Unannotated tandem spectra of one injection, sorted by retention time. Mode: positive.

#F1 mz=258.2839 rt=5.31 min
175.066 <999>,
186.054 <538>,
188.076 <367>,
146.067 <226>,
159.065 <135>,
189.082 <135>,
174.060 <102>,
147.071 <91>,
85.106 <86>,
240.277 <86>,
99.053 <83>,
226.120 <77>,
241.276 <72>,
129.068 <69>,
184.095 <66>,
198.218 <63>,
120.050 <61>,
142.067 <61>

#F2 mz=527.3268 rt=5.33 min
357.189 <999>,
527.324 <956>,
211.132 <825>,
381.263 <745>,
212.136 <244>,
382.265 <229>,
359.198 <154>,
358.196 <151>,
169.048 <143>,
270.183 <136>,
183.100 <131>,
368.254 <113>,
271.179 <98>,
252.162 <88>,
491.316 <88>,
383.178 <83>,
187.054 <78>,
509.335 <78>,
339.119 <75>,
411.212 <75>,
153.130 <73>,
341.188 <73>,
213.171 <65>,
261.165 <65>,
177.860 <63>,
329.204 <63>,
161.130 <60>,
312.299 <60>,
327.126 <60>,
305.132 <58>,
269.171 <55>,
338.849 <55>,
216.103 <53>,
243.165 <53>,
259.277 <53>,
266.147 <53>

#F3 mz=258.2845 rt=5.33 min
175.066 <999>,
188.076 <527>,
146.062 <433>,
147.067 <356>,
240.270 <332>,
186.061 <217>,
256.309 <182>,
114.126 <122>,
173.075 <122>,
93.056 <115>,
148.077 <115>,
130.069 <94>,
116.054 <91>,
162.051 <87>,
200.061 <84>,
187.085 <80>,
136.084 <73>,
242.162 <66>

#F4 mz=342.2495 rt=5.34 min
172.082 <999>,
159.068 <828>,
184.075 <666>,
324.238 <522>,
185.083 <504>,
325.239 <486>,
296.295 <468>,
210.083 <464>,
200.107 <410>,
158.063 <365>,
340.219 <302>,
230.113 <279>,
228.142 <261>,
173.089 <243>,
177.077 <216>,
216.103 <216>,
196.079 <203>,
70.072 <167>,
130.064 <167>,
284.193 <167>,
167.071 <158>,
174.059 <158>,
176.071 <158>,
198.095 <158>,
202.086 <153>,
186.087 <149>,
224.122 <149>,
264.123 <149>,
297.289 <149>,
162.055 <144>,
199.098 <144>,
214.090 <144>,
197.080 <140>,
203.084 <140>,
270.144 <140>,
105.040 <131>

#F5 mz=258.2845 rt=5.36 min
175.062 <999>,
186.058 <716>,
147.069 <392>,
188.067 <356>,
167.055 <233>,
159.066 <228>,
144.079 <146>,
240.267 <146>,
119.071 <137>,
185.107 <137>,
174.051 <128>,
192.065 <128>,
184.076 <119>,
200.115 <114>,
187.063 <110>,
163.067 <96>,
176.071 <87>,
256.315 <82>

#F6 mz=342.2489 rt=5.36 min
342.246 <999>,
159.070 <316>,
296.295 <160>,
160.077 <156>,
324.234 <135>,
172.077 <82>,
175.065 <81>,
162.059 <76>,
158.059 <65>,
340.232 <62>,
297.299 <59>,
186.096 <55>,
184.071 <54>,
244.137 <51>,
188.067 <48>,
198.098 <47>,
194.945 <38>,
202.086 <38>,
200.102 <37>,
196.114 <36>,
209.095 <34>,
280.174 <34>,
91.051 <30>,
120.043 <29>,
180.085 <29>,
197.086 <29>,
228.126 <29>,
216.103 <27>,
130.069 <26>,
176.076 <25>,
187.089 <25>,
203.093 <25>,
339.272 <25>,
214.096 <24>,
258.145 <24>,
284.189 <23>

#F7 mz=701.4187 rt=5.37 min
409.294 <999>,
315.105 <885>,
531.272 <472>,
555.352 <323>,
333.118 <244>,
169.051 <225>,
503.248 <225>,
556.366 <146>,
316.111 <127>,
211.134 <114>,
239.160 <95>,
103.038 <93>,
173.022 <87>,
241.171 <87>,
184.162 <85>,
217.022 <82>,
690.187 <79>,
170.050 <77>,
507.352 <77>,
363.292 <74>,
131.089 <72>,
149.080 <72>,
165.157 <72>,
504.249 <72>,
190.223 <69>,
147.063 <66>,
212.148 <66>,
281.235 <66>,
287.123 <66>,
168.012 <64>,
240.153 <64>,
253.145 <64>,
357.183 <64>,
365.141 <64>,
533.289 <64>,
180.145 <61>

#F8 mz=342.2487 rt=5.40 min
342.244 <999>,
172.078 <175>,
159.070 <119>,
198.092 <101>,
175.066 <90>,
200.106 <90>,
324.230 <80>,
160.072 <58>,
254.160 <58>,
296.305 <50>,
297.306 <46>,
184.113 <44>,
158.059 <43>,
174.060 <41>,
244.136 <41>,
340.246 <41>,
188.070 <40>,
272.170 <36>,
176.067 <34>,
185.089 <33>,
202.100 <33>,
177.078 <32>,
230.125 <32>,
183.091 <31>,
228.139 <31>,
162.053 <27>,
243.155 <27>,
258.179 <26>,
212.101 <25>,
241.240 <25>,
250.122 <25>,
211.119 <24>,
270.160 <24>,
286.195 <24>,
240.227 <21>,
189.091 <20>

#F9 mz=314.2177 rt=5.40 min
175.065 <999>,
188.075 <409>,
312.205 <370>,
174.057 <259>,
176.066 <239>,
159.076 <232>,
189.078 <193>,
184.078 <157>,
199.062 <151>,
200.074 <141>,
227.099 <137>,
133.052 <128>,
202.086 <115>,
85.106 <98>,
160.077 <98>,
161.046 <95>,
308.234 <95>,
162.055 <88>,
175.135 <88>,
146.120 <82>,
309.814 <82>,
119.074 <79>,
185.091 <79>,
145.052 <75>,
186.058 <75>,
296.333 <72>,
172.076 <65>,
187.054 <65>,
222.226 <65>,
269.202 <65>,
287.198 <65>,
173.089 <62>,
201.081 <62>

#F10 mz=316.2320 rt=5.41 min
314.212 <999>,
175.065 <330>,
147.069 <164>,
189.075 <146>,
188.077 <142>,
176.074 <128>,
186.059 <99>,
174.061 <85>,
158.064 <73>,
159.063 <56>,
172.078 <53>,
268.209 <50>,
258.231 <48>,
123.078 <46>,
146.129 <46>,
185.072 <45>,
308.335 <43>,
136.069 <41>,
146.054 <40>,
190.047 <40>,
230.112 <40>,
130.062 <38>,
184.092 <38>,
193.100 <38>,
214.088 <38>,
224.112 <38>,
228.070 <38>,
129.046 <36>,
202.086 <35>

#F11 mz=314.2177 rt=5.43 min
314.213 <999>,
175.064 <407>,
186.057 <355>,
188.075 <216>,
174.060 <124>,
312.211 <120>,
201.081 <110>,
159.065 <100>,
214.093 <85>,
146.063 <79>,
172.073 <77>,
189.079 <69>,
230.115 <67>,
160.049 <54>,
128.063 <52>,
192.065 <50>,
147.067 <49>,
184.075 <45>,
311.331 <45>,
258.274 <42>,
86.102 <40>,
170.067 <40>,
187.059 <40>,
256.176 <40>,
286.065 <40>,
185.072 <38>,
202.086 <35>,
210.101 <35>,
176.074 <33>,
200.107 <33>,
253.165 <33>,
274.045 <32>,
312.104 <27>

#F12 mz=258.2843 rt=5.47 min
175.064 <999>,
186.056 <325>,
188.072 <239>,
147.069 <227>,
200.079 <119>,
157.051 <89>,
256.288 <89>,
160.077 <75>,
172.076 <75>,
230.144 <75>,
146.063 <72>,
241.270 <56>,
215.101 <51>,
184.205 <49>,
252.961 <49>,
176.070 <47>

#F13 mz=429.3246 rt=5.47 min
324.326 <999>,
325.334 <618>,
290.014 <220>,
310.285 <188>,
130.062 <172>,
201.081 <172>,
277.208 <172>,
311.319 <172>,
220.075 <167>,
343.227 <150>,
163.042 <145>,
306.234 <134>,
180.085 <129>,
330.233 <129>,
427.214 <118>,
328.336 <113>

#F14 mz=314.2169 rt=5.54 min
314.213 <999>,
175.062 <301>,
186.057 <290>,
188.067 <210>,
162.059 <121>,
200.071 <106>,
146.060 <95>,
312.208 <95>,
189.080 <85>,
266.125 <82>,
202.095 <78>,
210.092 <67>,
302.177 <67>,
147.071 <63>,
172.068 <63>,
201.081 <63>,
296.344 <63>,
260.067 <61>,
159.071 <59>,
306.223 <59>,
163.115 <56>,
124.077 <54>,
187.054 <54>,
198.083 <54>,
288.193 <52>,
227.085 <50>,
160.077 <48>,
199.080 <48>,
268.167 <46>,
297.145 <46>,
244.140 <43>,
176.059 <41>

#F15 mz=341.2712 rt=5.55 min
175.065 <999>,
188.073 <988>,
159.071 <752>,
296.293 <559>,
146.063 <419>,
162.056 <398>,
172.085 <365>,
217.040 <354>,
230.114 <333>,
240.142 <322>,
189.073 <311>,
227.089 <311>,
158.059 <290>,
216.102 <290>,
184.076 <269>,
186.058 <269>,
341.268 <269>,
173.089 <258>,
198.100 <258>,
297.298 <247>,
338.262 <236>,
173.030 <226>,
339.271 <226>,
200.106 <215>,
324.243 <215>

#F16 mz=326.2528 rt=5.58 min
326.251 <999>,
185.085 <243>,
184.078 <213>,
159.072 <188>,
172.072 <133>,
191.033 <97>,
272.138 <69>,
245.107 <66>,
168.084 <65>,
146.021 <56>,
253.114 <56>,
190.039 <53>,
173.081 <52>,
211.258 <43>,
203.029 <39>,
221.112 <38>,
285.236 <38>,
160.077 <36>,
258.138 <32>,
151.008 <31>,
180.042 <31>,
199.122 <31>,
296.278 <30>,
311.342 <29>,
188.084 <27>,
203.096 <27>,
212.120 <27>,
271.119 <27>,
186.087 <23>

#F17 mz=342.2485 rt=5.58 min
342.244 <999>,
159.070 <447>,
188.073 <260>,
296.296 <207>,
185.080 <134>,
340.230 <126>,
263.046 <117>,
162.059 <108>,
130.062 <105>,
186.099 <102>,
175.068 <96>,
158.067 <91>,
155.077 <88>,
176.079 <85>,
297.306 <85>,
147.090 <79>,
202.095 <76>,
258.179 <76>,
230.096 <70>,
298.168 <70>,
144.026 <64>,
214.093 <64>,
329.296 <64>,
145.052 <61>,
272.170 <61>,
326.250 <61>,
218.122 <58>,
203.093 <55>

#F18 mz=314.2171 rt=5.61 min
188.072 <999>,
175.063 <971>,
147.071 <787>,
186.056 <620>,
312.363 <555>,
312.201 <463>,
189.085 <416>,
183.066 <379>,
162.059 <361>,
174.053 <352>,
187.054 <342>,
200.068 <342>,
176.066 <324>,
159.079 <305>,
260.057 <287>,
216.103 <231>,
202.093 <222>,
245.217 <204>,
146.052 <194>,
163.059 <194>,
212.103 <194>,
199.054 <176>,
227.089 <176>,
296.223 <176>

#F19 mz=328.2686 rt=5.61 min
326.245 <999>,
159.072 <320>,
172.082 <145>,
185.086 <138>,
184.076 <104>,
187.098 <68>,
213.087 <68>,
183.074 <66>,
153.012 <65>,
214.126 <61>,
199.098 <56>,
284.214 <56>,
162.083 <54>,
263.119 <54>,
212.218 <50>,
245.117 <47>,
233.103 <45>,
186.093 <41>,
231.103 <41>,
310.207 <41>,
198.190 <40>,
173.075 <32>

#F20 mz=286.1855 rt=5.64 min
286.182 <999>,
186.058 <978>,
175.065 <919>,
188.069 <330>,
284.337 <185>,
147.067 <129>,
202.091 <125>,
146.060 <97>,
187.057 <85>,
200.080 <85>,
174.052 <77>,
159.061 <72>,
176.064 <71>,
226.120 <61>,
172.070 <60>,
201.080 <60>,
243.155 <60>,
160.043 <58>,
132.047 <54>,
182.101 <51>,
189.073 <51>,
277.177 <51>,
181.087 <50>,
217.106 <50>,
105.038 <46>,
163.067 <46>,
129.053 <45>,
184.086 <45>,
284.203 <45>,
214.122 <40>,
185.097 <39>,
197.088 <39>,
156.078 <36>,
258.148 <36>,
69.072 <35>,
121.106 <35>

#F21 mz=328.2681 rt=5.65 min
326.247 <999>,
159.069 <817>,
172.071 <428>,
184.074 <409>,
174.076 <290>,
185.084 <281>,
232.102 <177>,
137.007 <172>,
69.072 <162>,
192.180 <153>,
310.353 <153>,
173.086 <148>,
156.086 <138>,
176.070 <138>,
326.370 <133>,
198.092 <123>,
148.023 <118>,
158.059 <113>,
255.116 <113>,
237.110 <108>,
241.200 <108>,
186.088 <103>,
311.196 <94>

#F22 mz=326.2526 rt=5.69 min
326.248 <999>,
184.078 <161>,
190.039 <152>,
185.086 <132>,
172.082 <107>,
173.078 <95>,
242.142 <63>,
204.121 <58>,
203.066 <55>,
324.387 <53>,
186.087 <48>,
290.101 <47>,
199.107 <45>,
176.071 <42>,
256.180 <42>,
159.060 <40>,
228.137 <40>,
257.064 <40>,
274.140 <39>,
175.065 <37>,
227.108 <37>,
244.209 <36>,
187.028 <31>

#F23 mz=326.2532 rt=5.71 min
326.252 <999>,
184.079 <328>,
159.071 <179>,
186.089 <172>,
172.084 <96>,
185.091 <65>,
145.053 <60>,
127.092 <55>,
146.024 <51>,
214.111 <49>,
147.032 <47>,
168.078 <47>,
160.069 <42>,
167.154 <40>,
169.088 <40>,
221.100 <40>,
313.189 <40>,
237.110 <37>,
285.236 <37>,
190.033 <36>,
120.063 <33>,
197.088 <33>,
175.049 <31>,
200.106 <31>,
256.299 <31>,
146.106 <29>,
270.197 <29>,
85.029 <28>,
198.106 <28>,
158.060 <27>,
183.074 <27>,
257.095 <27>,
192.030 <26>

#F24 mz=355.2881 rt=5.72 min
172.079 <999>,
186.084 <294>,
160.077 <255>,
352.269 <228>,
159.063 <178>,
261.148 <172>,
213.133 <128>,
174.061 <122>,
177.062 <122>,
256.176 <122>,
353.263 <117>,
215.129 <105>,
257.228 <105>

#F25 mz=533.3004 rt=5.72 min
153.129 <999>,
181.160 <633>,
163.151 <413>,
531.386 <339>,
171.141 <301>,
199.171 <291>,
135.119 <128>,
121.104 <122>,
95.090 <77>,
111.116 <73>,
93.068 <70>,
433.145 <66>,
154.132 <64>,
136.119 <57>,
139.117 <56>,
97.068 <52>,
125.100 <51>,
182.162 <51>,
112.085 <48>,
85.029 <45>,
161.135 <44>,
333.986 <44>,
109.102 <42>,
69.071 <40>,
164.155 <40>,
200.178 <39>,
260.170 <36>,
477.191 <36>,
129.120 <34>,
123.121 <32>,
91.057 <31>,
189.143 <31>,
212.157 <31>,
369.209 <30>,
322.050 <29>,
217.182 <27>

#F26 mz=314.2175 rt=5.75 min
314.215 <999>,
186.054 <378>,
202.086 <252>,
146.060 <204>,
176.071 <124>,
119.081 <97>,
174.051 <87>,
312.360 <87>,
175.066 <80>,
198.092 <78>,
216.103 <78>,
188.076 <75>,
160.043 <73>,
199.089 <73>,
312.209 <73>,
219.046 <68>,
184.067 <63>,
203.084 <61>,
172.076 <51>,
239.127 <49>

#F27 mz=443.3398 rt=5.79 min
443.338 <999>,
283.270 <152>,
340.323 <142>,
311.297 <96>,
295.160 <90>,
300.297 <90>,
159.119 <87>,
175.074 <84>,
276.159 <77>,
301.278 <77>,
372.326 <74>,
157.092 <68>,
168.004 <68>,
342.343 <68>,
201.244 <65>,
269.171 <65>,
396.315 <65>,
255.208 <59>,
341.328 <46>,
440.404 <46>

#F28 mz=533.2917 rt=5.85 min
171.141 <999>,
181.160 <980>,
153.128 <941>,
163.150 <566>,
433.151 <483>,
387.193 <305>,
93.069 <254>,
199.170 <254>,
111.115 <229>,
219.083 <210>,
109.096 <204>,
96.087 <197>,
107.088 <184>,
191.156 <184>,
214.149 <184>,
518.830 <184>,
282.144 <178>,
172.143 <172>,
277.225 <172>,
217.181 <165>,
419.144 <165>,
448.169 <165>,
463.182 <165>,
182.166 <159>,
478.222 <140>,
115.081 <134>,
137.126 <134>,
336.191 <134>,
384.176 <134>,
477.233 <134>,
434.166 <127>,
257.136 <121>,
493.309 <121>

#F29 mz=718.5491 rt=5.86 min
577.520 <999>,
578.519 <351>,
575.493 <133>,
265.248 <126>,
308.301 <118>,
282.285 <84>,
426.300 <80>,
95.090 <78>,
121.099 <78>,
389.077 <78>,
431.342 <78>,
266.178 <65>,
122.111 <63>,
179.180 <63>,
290.198 <63>,
579.520 <63>,
393.300 <61>,
405.182 <59>,
239.241 <57>,
313.284 <57>,
85.106 <55>,
97.102 <53>,
247.237 <53>,
334.953 <53>,
550.245 <53>,
385.252 <50>,
446.080 <50>,
580.524 <50>,
152.154 <46>,
197.052 <44>,
219.215 <44>,
408.332 <44>,
411.106 <44>,
576.507 <42>,
339.295 <40>,
465.030 <40>

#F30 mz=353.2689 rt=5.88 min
172.074 <999>,
159.073 <486>,
186.095 <423>,
185.080 <270>,
310.151 <261>,
311.297 <243>,
173.081 <234>,
214.121 <207>,
132.091 <198>,
266.147 <171>

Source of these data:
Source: Pseudomonas aeruginosa
Instrument: microTOF LC
Extract: ethyl acetate/methanol
Strain: PA14
Genotype: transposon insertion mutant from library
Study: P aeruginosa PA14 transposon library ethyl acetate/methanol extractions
